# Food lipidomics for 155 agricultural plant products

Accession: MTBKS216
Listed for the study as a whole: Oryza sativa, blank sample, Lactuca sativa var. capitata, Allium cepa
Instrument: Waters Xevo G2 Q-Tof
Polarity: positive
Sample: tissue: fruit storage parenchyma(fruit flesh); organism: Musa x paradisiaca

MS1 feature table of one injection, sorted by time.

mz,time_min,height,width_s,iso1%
786.6754,6.75,4.9e2,4,-
762.7097,6.75,3.6e2,3,-
149.9297,6.75,1.0e3,2,-
1447.9668,6.75,8.2e2,2,-
714.5222,6.75,5.0e2,2,-
913.7634,6.75,4.4e2,2,-
301.2179,6.75,3.8e2,5,-
1090.8437,6.75,2.9e2,2,-
912.7458,6.76,5.9e2,4,-
888.7737,6.76,3.5e2,3,-
1053.8445,6.76,3.2e2,3,-
156.1371,6.76,3.2e2,2,-
1465.0146,6.76,9.4e2,1,-
892.6709,6.76,7.1e2,4,-
837.6868,6.76,5.9e2,3,-
167.0347,6.76,5.0e2,8,-
898.7421,6.76,3.6e2,2,-
883.6906,6.76,4.1e2,3,-
757.5741,6.76,3.0e2,2,-
892.6861,6.77,7.1e2,5,-
1102.8634,6.77,5.1e2,2,-
428.3839,6.77,3.0e2,3,-
863.7110,6.77,2.8e2,2,-
169.1333,6.78,7.3e2,4,-
858.6847,6.78,7.3e2,1,-
709.6737,6.78,6.5e2,2,-
756.5658,6.78,4.8e2,3,62
885.7185,6.78,4.2e2,3,-
1095.7968,6.78,4.1e2,2,-
882.6683,6.78,3.3e2,2,-
301.2248,6.78,2.9e2,4,-
893.6836,6.78,5.9e2,2,-
1448.9828,6.78,5.5e2,1,-
844.6879,6.78,3.3e2,2,-
251.1864,6.78,3.2e2,2,-
898.7286,6.79,8.4e2,4,-
139.1247,6.79,6.7e2,4,-
692.5226,6.79,3.0e2,3,-
715.5167,6.79,3.9e2,1,-
1053.8438,6.79,3.7e2,3,-
836.6734,6.79,3.2e2,1,-
786.6266,6.79,3.1e2,1,-
1464.9994,6.80,1.0e3,2,-
392.2859,6.80,5.5e2,2,-
187.1269,6.80,2.8e2,3,-
862.6970,6.80,9.5e2,2,35
708.6595,6.80,8.5e2,3,-
856.6858,6.80,4.6e2,1,-
903.7378,6.80,2.9e2,3,-
873.6802,6.81,4.5e2,2,-
864.7098,6.81,3.8e2,2,-
1052.8423,6.81,3.8e2,4,-
128.1059,6.81,3.7e2,4,-
886.7337,6.81,5.7e2,3,-
759.5816,6.81,4.8e2,2,-
859.6956,6.81,4.7e2,5,-
129.1037,6.81,4.4e2,7,-
1009.8198,6.81,2.8e2,3,-
714.5124,6.82,5.9e2,1,-
338.3478,6.82,4.9e2,3,-
183.1483,6.82,4.7e2,6,-
169.1310,6.82,9.1e2,2,-
786.6015,6.82,3.1e2,2,-
690.5063,6.83,7.2e2,6,50
858.6900,6.84,9.9e2,3,-
900.7328,6.84,5.0e2,1,-
862.6843,6.84,4.4e2,2,-
169.1354,6.85,9.4e2,3,-
716.5223,6.85,3.5e2,9,-
942.7745,6.85,2.8e2,2,-
854.7122,6.85,6.6e2,2,-
712.7112,6.85,3.4e2,3,-
279.0900,6.85,3.0e2,2,-
710.6898,6.86,9.0e2,2,-
171.1449,6.86,8.7e2,2,-
908.2782,6.86,5.8e2,4,-
279.1636,6.86,4.0e2,2,-
840.7362,6.86,3.1e2,2,-
872.6876,6.86,3.5e2,2,-
691.5287,6.86,3.3e2,3,-
697.4830,6.86,3.0e2,3,-
898.7413,6.86,7.6e2,4,-
171.1518,6.86,5.7e2,4,-
712.6993,6.86,2.9e2,2,-
885.7100,6.86,2.8e2,2,-
692.5147,6.87,2.9e2,2,-
908.2557,6.87,8.1e2,3,-
853.7171,6.87,6.4e2,3,82
882.7150,6.87,4.3e2,1,-
695.4612,6.87,4.2e2,2,-
207.1636,6.87,4.1e2,7,-
928.7703,6.87,3.9e2,2,-
419.3171,6.87,3.2e2,2,-
1466.9822,6.87,3.1e2,4,-
907.2645,6.88,9.8e2,4,-
427.3838,6.88,5.2e2,5,-
887.7106,6.88,3.3e2,4,-
128.1099,6.88,3.3e2,2,-
1034.8323,6.88,7.5e2,5,45
1464.9837,6.88,4.6e2,3,-
